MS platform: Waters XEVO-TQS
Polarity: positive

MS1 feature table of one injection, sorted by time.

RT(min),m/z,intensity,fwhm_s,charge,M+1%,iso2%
5.69,218.985,2.2e7,8,-,-,-
5.69,219.049,2.0e7,8,-,-,-
5.69,219.113,1.9e7,10,-,-,-
5.69,218.857,1.9e7,8,-,-,-
5.69,218.793,1.9e7,10,-,-,-
5.69,219.434,1.8e7,8,-,-,-
5.69,218.921,1.8e7,10,-,-,-
5.69,219.369,1.7e7,8,-,-,-
5.69,219.498,1.2e7,8,-,-,-
5.69,178.193,1.1e7,108,-,-,-
5.69,218.729,1.0e7,8,-,-,-
5.69,233.970,9.3e6,45,-,-,-
5.69,178.001,9.2e6,112,-,-,-
5.69,219.562,9.1e6,8,-,-,-
5.69,233.778,8.4e6,59,-,-,-
5.69,234.290,6.4e6,35,-,-,-
5.69,149.312,5.4e6,10,-,-,-
5.73,147.262,2.0e7,94,-,-,-
5.73,219.305,1.8e7,8,-,-,-
5.73,219.241,1.7e7,8,-,-,-
5.73,146.430,1.6e7,94,-,-,-
5.73,99.807,1.3e7,108,-,-,-
5.73,147.390,1.1e7,53,-,-,-
5.73,218.665,8.9e6,8,-,-,-
5.73,74.254,7.7e6,57,-,-,-
5.73,128.755,3.9e6,20,-,-,-
5.73,238.900,3.6e6,16,-,-,-
5.73,88.151,3.6e6,10,-,-,-
5.73,170.765,3.5e6,22,-,-,-
5.73,149.824,3.4e6,10,-,-,-
5.76,100.320,1.2e7,82,-,-,-
5.76,178.129,9.5e6,116,-,-,-
5.76,177.681,7.9e6,112,-,-,-
5.76,235.507,6.2e6,67,-,-,-
5.76,222.187,5.2e6,200,-,-,-
5.76,117.931,5.0e6,24,-,-,-
5.76,118.252,4.9e6,31,-,-,-
5.76,234.994,3.6e6,12,-,-,-
5.76,238.132,2.8e6,14,-,-,-
5.79,146.814,2.9e7,98,-,-,-
5.79,73.677,7.4e6,67,-,-,-
5.79,279.626,7.2e6,100,-,-,-
5.79,216.872,6.5e6,35,-,-,-
5.79,217.128,6.0e6,43,-,-,-
5.79,74.318,5.7e6,86,-,-,-
5.79,217.256,5.7e6,41,-,-,-
5.79,239.157,5.2e6,33,-,-,-
5.79,118.124,4.5e6,31,-,-,-
5.79,238.836,4.1e6,51,-,-,-
5.79,239.028,3.9e6,29,-,-,-
5.83,146.942,3.0e7,100,-,-,-
5.83,147.006,2.9e7,106,-,-,-
5.83,147.070,2.8e7,96,-,-,-
5.83,147.134,2.6e7,94,-,-,-
5.83,386.750,1.7e7,6,-,-,-
5.83,144.381,1.6e7,80,-,-,-
5.83,343.530,1.3e7,24,-,-,-
5.83,233.585,8.1e6,59,-,-,-
5.83,73.741,7.3e6,88,-,-,-
5.83,73.613,7.0e6,59,-,-,-
5.83,217.192,6.8e6,53,-,-,-
5.83,233.521,6.3e6,73,-,-,-
5.83,235.378,6.3e6,18,-,-,-
5.83,216.936,5.4e6,49,-,-,-
5.83,217.000,5.4e6,33,-,-,-
5.83,233.457,5.1e6,80,-,-,-
5.83,216.808,4.8e6,82,-,-,-
5.83,217.320,4.4e6,35,-,-,-
5.83,238.964,4.3e6,29,-,-,-
5.83,194.907,4.1e6,18,-,-,-
5.83,216.744,4.0e6,14,-,-,-
5.83,128.562,3.9e6,14,-,-,-
5.83,170.957,3.8e6,41,-,-,-
5.83,236.467,3.7e6,16,-,-,-
5.83,150.080,3.6e6,27,-,-,-
5.86,74.126,9.2e6,41,-,-,-
5.86,235.571,7.7e6,77,-,-,-
5.86,235.442,6.6e6,55,-,-,-
5.86,145.597,3.9e6,88,-,-,-
5.86,363.251,3.9e6,31,-,-,-
5.86,68.682,3.9e6,35,-,-,-
5.90,329.443,1.5e7,8,-,-,-
5.90,99.871,1.4e7,100,-,-,-
5.90,99.999,1.3e7,104,-,-,-
5.90,99.743,1.3e7,61,-,-,-
5.90,99.679,1.1e7,94,-,-,-
5.90,330.020,5.8e6,14,-,-,-
5.90,56.257,5.5e6,37,-,-,-
5.90,362.291,4.8e6,24,-,-,-
5.90,117.803,4.6e6,24,-,-,-
5.90,114.025,3.6e6,18,-,-,-
5.93,145.149,5.7e7,102,-,-,-
5.93,144.509,4.6e7,94,-,-,-
5.93,100.128,1.6e7,104,-,-,-
5.93,100.256,1.4e7,71,-,-,-
5.93,252.860,5.2e6,14,-,-,-
5.93,68.874,4.5e6,104,-,-,-
5.93,170.829,3.7e6,22,-,-,-
5.93,68.554,3.2e6,18,-,-,-
5.96,144.893,6.5e7,96,-,-,-
5.96,144.829,6.4e7,102,-,-,-
5.96,145.021,6.3e7,102,-,-,-
5.96,145.085,5.6e7,102,-,-,-
5.96,144.573,5.4e7,102,-,-,-
5.96,193.883,1.1e7,22,-,-,-
5.96,194.011,9.8e6,16,-,-,-
5.96,194.075,9.8e6,18,-,-,-
5.96,193.947,9.6e6,8,-,-,-
5.96,193.755,9.6e6,12,-,-,-
5.96,194.139,9.5e6,65,-,-,-
5.96,194.267,9.0e6,10,-,-,-
5.96,194.331,8.5e6,18,-,-,-
5.96,194.395,8.1e6,24,-,-,-
5.96,321.567,7.8e6,18,-,-,-
5.96,73.998,7.4e6,88,-,-,-
5.96,321.439,7.1e6,18,-,-,-
5.96,193.819,6.9e6,16,-,-,-
5.96,320.927,6.8e6,18,-,-,-
5.96,321.503,6.8e6,22,-,-,-
5.96,193.691,6.3e6,75,-,-,-
5.96,320.735,4.5e6,16,-,-,-
5.96,146.110,4.5e6,92,-,-,-
5.96,55.809,4.5e6,77,-,-,-
5.96,239.221,4.5e6,82,-,-,-
5.96,194.971,4.1e6,16,-,-,-
5.96,145.982,4.1e6,110,-,-,-
5.96,193.627,4.1e6,12,-,-,-
5.96,252.988,3.6e6,29,-,-,-
6.00,145.213,5.3e7,102,-,-,-
6.00,213.862,2.9e7,10,-,-,-
6.00,214.119,2.8e7,8,-,-,-
6.00,214.183,2.6e7,10,-,-,-
6.00,214.311,2.2e7,10,-,-,-
6.00,73.869,9.3e6,63,-,-,-
6.00,99.551,8.4e6,71,-,-,-
6.00,321.247,7.5e6,18,-,-,-
6.00,321.055,7.3e6,16,-,-,-
6.00,321.119,7.3e6,18,-,-,-
6.00,233.393,6.1e6,39,-,-,-
6.00,56.001,5.9e6,51,-,-,-
6.00,320.991,5.8e6,18,-,-,-
6.00,221.995,5.6e6,124,-,-,-
6.00,69.002,4.8e6,45,-,-,-
6.00,171.021,4.4e6,204,-,-,-
6.00,182.228,4.3e6,24,-,-,-
6.00,222.379,3.9e6,37,-,-,-
6.03,343.466,1.5e7,14,-,-,-
6.03,359.538,1.1e7,27,-,-,-
6.03,359.794,9.7e6,31,-,-,-
6.03,360.178,8.9e6,33,-,-,-
6.03,360.306,7.8e6,24,-,-,-
6.03,358.385,7.8e6,41,-,-,-
6.03,362.099,6.8e6,29,-,-,-
6.03,280.331,6.1e6,80,-,-,-
6.03,362.739,5.5e6,31,-,-,-
6.03,361.715,5.2e6,33,-,-,-
6.03,251.771,5.0e6,41,-,-,-
6.03,238.772,4.1e6,27,-,-,-
6.03,171.149,4.0e6,33,-,-,-
6.07,343.210,2.4e7,14,-,-,-
6.07,342.826,2.3e7,14,-,-,-
6.07,343.338,2.0e7,12,-,-,-
6.07,359.666,1.1e7,27,-,-,-
6.07,360.050,1.1e7,24,-,-,-
6.07,280.203,8.6e6,61,-,-,-
6.07,252.156,7.9e6,22,-,-,-
6.07,251.900,7.6e6,24,-,-,-
6.07,280.267,7.5e6,86,-,-,-
6.07,344.106,7.0e6,22,-,-,-
6.07,252.220,6.6e6,43,-,-,-
6.07,280.395,6.4e6,31,-,-,-
6.07,280.075,6.4e6,94,-,-,-
6.07,344.042,6.3e6,20,-,-,-
6.07,361.587,6.2e6,29,-,-,-
6.07,362.163,5.3e6,20,-,-,-
6.07,280.459,5.0e6,14,-,-,-
6.07,362.227,5.0e6,22,-,-,-
6.07,362.931,4.8e6,29,-,-,-
6.07,320.799,4.8e6,18,-,-,-
6.07,299.092,4.7e6,14,-,-,-
6.07,363.123,4.4e6,29,-,-,-
6.07,252.092,4.4e6,33,-,-,-
6.07,299.156,4.4e6,14,-,-,-
6.07,251.515,3.9e6,14,-,-,-
6.07,362.419,3.8e6,20,-,-,-
6.10,359.346,2.3e7,29,-,-,-
6.10,321.183,7.7e6,18,-,-,-
6.10,74.190,7.1e6,88,-,-,-
6.10,344.234,7.0e6,12,-,-,-
6.10,252.028,6.4e6,35,-,-,-
6.10,343.978,5.8e6,20,-,-,-
6.10,361.843,5.5e6,31,-,-,-
6.10,362.035,5.3e6,31,-,-,-
6.10,251.964,5.1e6,55,-,-,-
6.13,360.690,2.7e7,33,-,-,-
6.13,360.562,2.1e7,33,-,-,-
6.13,359.410,2.0e7,27,-,-,-
6.13,360.498,1.9e7,22,-,-,-
6.13,361.266,1.9e7,27,-,-,-
6.13,100.064,1.7e7,98,-,-,-
